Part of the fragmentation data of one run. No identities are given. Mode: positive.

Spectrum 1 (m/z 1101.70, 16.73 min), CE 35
```text
[1083.64, 28]
[1043.34, 18]
[988.61, 4]
[970.54, 5]
[892.39, 5]
[891.55, 8]
[665.27, 100]
[647.24, 27]
[607.24, 10]
[504.25, 4]
[486.35, 8]
[485.32, 16]
[339.29, 4]
```

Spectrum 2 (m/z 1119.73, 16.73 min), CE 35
```text
[1075.44, 49]
[851.18, 38]
[776.94, 100]
[683.63, 19]
```

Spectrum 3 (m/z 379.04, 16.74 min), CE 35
```text
[311.03, 100]
[310.13, 43]
```

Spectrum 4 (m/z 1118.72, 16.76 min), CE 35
```text
[1081.87, 100]
[1077.69, 90]
[811.69, 37]
[609.19, 45]
```

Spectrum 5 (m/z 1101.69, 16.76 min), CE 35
```text
[1083.51, 29]
[1043.41, 19]
[988.50, 5]
[970.52, 7]
[892.31, 7]
[891.39, 7]
[665.26, 100]
[647.31, 26]
[607.21, 10]
[504.20, 5]
[486.21, 11]
[485.26, 17]
[339.20, 6]
```

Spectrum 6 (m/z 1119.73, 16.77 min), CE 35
```text
[1091.87, 100]
[1088.56, 67]
[1079.01, 48]
[875.67, 27]
[807.33, 28]
```

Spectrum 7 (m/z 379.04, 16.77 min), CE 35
```text
[310.99, 100]
[310.06, 40]
```

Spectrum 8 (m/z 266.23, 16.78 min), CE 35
```text
[250.92, 16]
[249.91, 6]
[249.15, 11]
[248.21, 25]
[238.99, 4]
[238.06, 100]
[230.03, 4]
[203.10, 4]
[202.11, 42]
[167.02, 7]
[166.11, 8]
```

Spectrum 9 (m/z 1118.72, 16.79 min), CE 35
```text
[929.49, 100]
[654.36, 42]
[638.45, 69]
```

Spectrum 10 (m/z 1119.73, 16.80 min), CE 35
```text
[1102.85, 32]
[1101.13, 64]
[1091.93, 46]
[1032.08, 34]
[546.86, 100]
```

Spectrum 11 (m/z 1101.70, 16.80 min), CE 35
```text
[1083.62, 33]
[1043.38, 19]
[970.28, 4]
[892.53, 7]
[891.39, 6]
[745.20, 5]
[665.24, 100]
[664.63, 5]
[647.36, 35]
[607.40, 8]
[486.32, 6]
[485.27, 17]
[339.13, 5]
```

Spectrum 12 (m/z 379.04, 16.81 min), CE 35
```text
[311.02, 100]
[310.14, 43]
```

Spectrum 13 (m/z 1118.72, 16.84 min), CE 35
```text
[1103.51, 24]
[1097.47, 100]
[969.58, 10]
[915.55, 13]
[905.37, 25]
[884.42, 6]
[764.04, 19]
[668.64, 15]
[666.40, 7]
```

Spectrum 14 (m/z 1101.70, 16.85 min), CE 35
```text
[1083.63, 22]
[1073.49, 4]
[1043.42, 16]
[892.49, 6]
[891.44, 6]
[665.23, 100]
[647.38, 25]
[607.30, 9]
[504.19, 4]
[486.31, 6]
[485.32, 17]
[339.14, 5]
```

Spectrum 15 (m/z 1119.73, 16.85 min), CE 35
```text
[1087.36, 82]
[1083.23, 31]
[1024.89, 100]
[962.64, 84]
[957.22, 68]
[795.46, 33]
[671.27, 55]
[653.94, 46]
[347.10, 16]
```

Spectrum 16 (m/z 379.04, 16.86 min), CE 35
```text
[311.03, 100]
[310.15, 45]
```

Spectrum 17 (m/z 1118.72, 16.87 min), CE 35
```text
[1086.31, 100]
[957.08, 90]
```

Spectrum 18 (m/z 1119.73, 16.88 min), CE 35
```text
[799.26, 61]
[763.61, 83]
[670.84, 58]
[551.49, 100]
[509.24, 82]
```

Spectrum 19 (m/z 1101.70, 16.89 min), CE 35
```text
[1083.61, 27]
[1043.54, 21]
[970.40, 8]
[892.38, 4]
[891.52, 8]
[665.29, 100]
[647.38, 25]
[607.34, 10]
[486.31, 7]
[485.27, 20]
[339.19, 7]
```

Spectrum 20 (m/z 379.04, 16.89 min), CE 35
```text
[311.05, 100]
[310.03, 40]
```

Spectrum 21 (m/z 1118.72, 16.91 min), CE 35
```text
[1099.87, 38]
[1092.12, 100]
[915.73, 15]
```

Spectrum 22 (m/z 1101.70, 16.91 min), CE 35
```text
[1083.66, 33]
[1043.38, 19]
[988.51, 5]
[970.43, 6]
[892.34, 5]
[891.41, 9]
[665.29, 100]
[647.26, 33]
[607.32, 11]
[504.34, 5]
[486.20, 8]
[485.30, 19]
[391.36, 4]
[339.23, 6]
```

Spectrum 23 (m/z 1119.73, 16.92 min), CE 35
```text
[988.05, 29]
[929.57, 60]
[649.56, 31]
[509.03, 100]
```

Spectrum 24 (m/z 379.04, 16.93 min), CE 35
```text
[310.96, 100]
[310.00, 32]
```

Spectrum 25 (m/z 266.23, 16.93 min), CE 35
```text
[251.04, 15]
[250.06, 5]
[249.07, 32]
[248.20, 18]
[239.17, 5]
[238.04, 90]
[225.14, 7]
[223.09, 4]
[207.11, 100]
[201.97, 48]
[174.09, 5]
[167.15, 9]
[166.10, 8]
```

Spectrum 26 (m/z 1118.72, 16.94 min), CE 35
```text
[1100.60, 22]
[649.51, 100]
```

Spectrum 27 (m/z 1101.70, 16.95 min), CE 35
```text
[1083.53, 29]
[1043.34, 17]
[988.37, 5]
[970.58, 5]
[892.35, 7]
[891.35, 8]
[665.27, 100]
[647.34, 30]
[607.23, 14]
[486.21, 7]
[485.24, 19]
[339.18, 5]
```

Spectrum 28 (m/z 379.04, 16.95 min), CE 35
```text
[310.98, 100]
[309.97, 29]
```

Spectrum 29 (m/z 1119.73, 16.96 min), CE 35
```text
[911.16, 100]
```

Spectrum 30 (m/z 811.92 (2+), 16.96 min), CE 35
```text
[1223.59, 5]
[1222.58, 7]
[1166.57, 10]
[1165.48, 16]
[1164.46, 8]
[1067.44, 4]
[1066.55, 8]
[1065.63, 4]
[995.50, 4]
[802.13, 8]
[794.41, 7]
[793.59, 6]
[788.60, 23]
[737.50, 64]
[736.83, 100]
[728.17, 5]
[723.51, 9]
[722.74, 10]
[681.02, 24]
[680.27, 47]
[666.46, 16]
```

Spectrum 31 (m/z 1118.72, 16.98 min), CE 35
```text
[1101.29, 100]
[1059.70, 20]
[973.11, 40]
[950.49, 24]
[755.66, 39]
[682.46, 53]
[627.53, 47]
[469.17, 24]
```

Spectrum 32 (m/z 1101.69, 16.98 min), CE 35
```text
[1083.53, 30]
[1043.51, 17]
[970.45, 6]
[892.29, 6]
[891.38, 7]
[665.29, 100]
[647.35, 32]
[607.27, 9]
[598.32, 4]
[504.21, 4]
[486.21, 8]
[485.27, 19]
[339.21, 6]
```

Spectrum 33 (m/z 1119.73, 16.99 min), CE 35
```text
[962.47, 26]
[764.67, 68]
[732.30, 96]
[630.77, 100]
```

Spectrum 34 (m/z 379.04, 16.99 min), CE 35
```text
[310.96, 100]
[310.00, 32]
```

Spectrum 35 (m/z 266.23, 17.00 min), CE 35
```text
[249.09, 8]
[248.36, 5]
[238.00, 19]
[207.10, 100]
[201.96, 11]
```

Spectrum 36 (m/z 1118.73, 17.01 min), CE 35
```text
[856.42, 24]
[842.00, 40]
[487.36, 100]
```

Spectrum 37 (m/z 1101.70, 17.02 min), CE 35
```text
[1083.57, 25]
[1043.46, 18]
[988.32, 4]
[970.37, 6]
[892.35, 6]
[891.41, 7]
[665.21, 100]
[647.35, 31]
[607.21, 9]
[514.22, 5]
[486.38, 8]
[485.40, 16]
[339.16, 6]
```

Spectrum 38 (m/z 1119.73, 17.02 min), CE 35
```text
[888.95, 99]
[722.45, 100]
```

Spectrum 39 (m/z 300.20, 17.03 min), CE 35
```text
[283.14, 100]
```

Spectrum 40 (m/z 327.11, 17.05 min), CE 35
```text
[309.19, 26]
[304.14, 7]
[299.10, 5]
[295.14, 5]
[285.69, 16]
[284.08, 28]
[283.17, 12]
[282.57, 8]
[281.16, 13]
[271.21, 11]
[270.23, 40]
[269.16, 24]
[267.88, 9]
[250.92, 62]
[233.11, 34]
[229.30, 7]
[215.12, 11]
[214.39, 5]
[175.00, 20]
[165.08, 100]
[147.14, 69]
```

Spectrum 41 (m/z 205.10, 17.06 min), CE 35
```text
[188.10, 100]
```

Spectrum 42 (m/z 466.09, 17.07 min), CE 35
```text
[448.84, 50]
[434.23, 24]
[430.99, 5]
[425.08, 21]
[422.60, 4]
[421.62, 4]
[420.14, 5]
[395.22, 5]
[390.10, 4]
[384.06, 11]
[368.89, 100]
[368.20, 13]
[340.23, 4]
[321.55, 5]
[308.18, 4]
[256.18, 5]
[239.40, 7]
[207.08, 16]
```

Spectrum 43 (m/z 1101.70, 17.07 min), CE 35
```text
[1083.60, 28]
[1043.39, 19]
[988.52, 5]
[970.41, 6]
[892.36, 4]
[891.39, 6]
[665.30, 100]
[647.21, 23]
[607.33, 10]
[504.24, 5]
[486.24, 5]
[485.25, 21]
```

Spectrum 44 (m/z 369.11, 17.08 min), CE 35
```text
[207.10, 100]
[130.11, 5]
```

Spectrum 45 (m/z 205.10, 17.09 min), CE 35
```text
[188.07, 100]
```

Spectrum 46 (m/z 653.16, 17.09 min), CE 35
```text
[626.42, 8]
[625.33, 17]
[621.23, 5]
[609.10, 5]
[607.36, 100]
[572.80, 53]
[523.68, 7]
[506.00, 10]
[497.44, 11]
[491.07, 11]
[449.38, 10]
[441.17, 12]
[416.99, 17]
[368.77, 28]
[342.33, 5]
[339.35, 8]
[207.00, 8]
[205.30, 6]
```

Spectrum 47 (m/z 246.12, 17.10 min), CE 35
```text
[236.85, 10]
[227.88, 15]
[218.19, 25]
[217.09, 8]
[210.86, 8]
[210.20, 15]
[209.32, 8]
[205.07, 21]
[204.04, 100]
[202.11, 6]
[200.11, 36]
[182.02, 6]
[180.14, 9]
[174.71, 5]
[158.37, 4]
[131.93, 4]
[91.29, 5]
```

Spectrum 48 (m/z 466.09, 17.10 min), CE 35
```text
[448.80, 13]
[434.12, 6]
[368.79, 100]
[304.01, 6]
[206.96, 13]
[205.42, 6]
```

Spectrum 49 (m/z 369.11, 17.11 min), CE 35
```text
[207.07, 100]
[130.08, 5]
```

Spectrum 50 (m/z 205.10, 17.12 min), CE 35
```text
[188.07, 100]
```

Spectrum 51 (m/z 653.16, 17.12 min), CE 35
```text
[625.30, 13]
[620.71, 38]
[607.18, 100]
[572.86, 75]
[564.29, 13]
[541.34, 8]
[492.16, 23]
[441.29, 17]
[440.39, 15]
[368.82, 45]
[243.10, 8]
[207.18, 24]
[205.17, 10]
[195.19, 14]
```

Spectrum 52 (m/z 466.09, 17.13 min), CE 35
```text
[448.84, 17]
[447.75, 5]
[446.86, 4]
[434.20, 4]
[369.03, 100]
[368.38, 23]
[223.46, 6]
[207.08, 14]
```

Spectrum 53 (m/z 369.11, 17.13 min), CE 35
```text
[207.07, 100]
[130.11, 4]
```

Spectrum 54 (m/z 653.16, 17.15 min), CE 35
```text
[635.09, 32]
[626.28, 48]
[625.54, 16]
[624.91, 72]
[620.65, 49]
[607.29, 48]
[589.40, 26]
[587.95, 100]
[573.17, 13]
[572.51, 73]
[541.52, 24]
[533.96, 22]
[491.16, 8]
[473.10, 94]
[447.79, 39]
[413.43, 29]
[408.41, 29]
[368.97, 15]
[344.11, 18]
[315.12, 35]
[292.25, 67]
```

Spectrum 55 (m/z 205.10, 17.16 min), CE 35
```text
[188.06, 100]
```

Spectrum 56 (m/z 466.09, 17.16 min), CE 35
```text
[449.05, 5]
[448.18, 6]
[434.10, 6]
[368.89, 100]
[207.05, 8]
```

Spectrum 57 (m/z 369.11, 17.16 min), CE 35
```text
[207.06, 100]
[130.12, 4]
```

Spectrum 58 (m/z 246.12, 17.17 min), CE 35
```text
[229.39, 15]
[228.06, 6]
[219.48, 5]
[218.05, 37]
[216.93, 5]
[216.06, 5]
[210.19, 4]
[209.19, 11]
[204.94, 6]
[204.09, 100]
[200.21, 35]
[190.08, 12]
[186.16, 4]
[180.12, 5]
[177.04, 8]
[174.18, 6]
[145.97, 5]
```

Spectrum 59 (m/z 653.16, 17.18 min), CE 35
```text
[621.29, 19]
[607.20, 100]
[581.27, 39]
[572.99, 73]
[567.15, 19]
[555.01, 21]
[519.08, 12]
[409.28, 38]
[394.83, 24]
[392.37, 6]
[369.13, 30]
[208.14, 13]
[207.03, 38]
[205.20, 8]
```

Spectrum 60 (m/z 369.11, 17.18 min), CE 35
```text
[207.07, 100]
```
